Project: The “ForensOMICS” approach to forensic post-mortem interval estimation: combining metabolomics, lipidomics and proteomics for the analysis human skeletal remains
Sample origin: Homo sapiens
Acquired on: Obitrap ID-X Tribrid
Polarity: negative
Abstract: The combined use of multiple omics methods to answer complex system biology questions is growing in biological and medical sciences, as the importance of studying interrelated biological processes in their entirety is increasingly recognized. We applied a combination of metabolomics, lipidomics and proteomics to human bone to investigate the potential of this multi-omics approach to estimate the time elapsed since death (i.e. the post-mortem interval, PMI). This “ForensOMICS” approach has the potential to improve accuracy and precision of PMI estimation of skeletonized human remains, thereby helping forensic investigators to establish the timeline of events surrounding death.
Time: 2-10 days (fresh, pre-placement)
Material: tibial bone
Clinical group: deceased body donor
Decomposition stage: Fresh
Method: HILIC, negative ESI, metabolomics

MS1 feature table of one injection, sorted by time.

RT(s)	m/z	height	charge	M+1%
170	374.130	4.4e4	-	-
170	657.454	4.1e4	-	-
170	914.252	3.8e4	-	-
170	673.445	3.5e4	-	-
170	662.363	3.1e4	-	-
170	717.468	9.5e4	-	-
170	675.459	6.5e4	-	-
170	879.576	5.3e4	-	-
170	572.341	5.1e4	-	-
170	586.356	4.7e4	-	-
170	423.143	4.3e4	-	-
170	743.491	4.0e4	-	-
170	538.323	3.7e4	-	-
170	820.243	3.1e4	-	-
170	706.457	3.0e4	-	-
170	751.496	3.0e4	-	-
171	439.282	1.0e5	-	-
171	537.487	8.8e4	1	42
171	851.584	5.8e4	-	-
171	723.464	5.6e4	-	-
171	661.399	4.7e4	-	-
171	677.459	4.7e4	-	-
171	471.378	4.2e4	-	-
171	375.255	4.0e4	-	-
171	618.383	3.8e4	-	-
171	519.388	3.8e4	-	-
171	528.289	3.7e4	-	-
171	1053.700	3.3e4	-	-
171	749.480	3.3e4	-	-
171	600.257	3.1e4	-	-
171	735.502	3.0e4	-	-
171	741.474	2.9e4	-	-
171	753.511	2.9e4	-	-
172	616.282	1.3e5	1	24
172	691.534	1.1e5	1	54
172	477.323	9.2e4	1	35
172	684.268	9.0e4	1	24
172	570.337	7.3e4	-	-
172	369.083	6.6e4	-	-
172	676.462	6.0e4	-	-
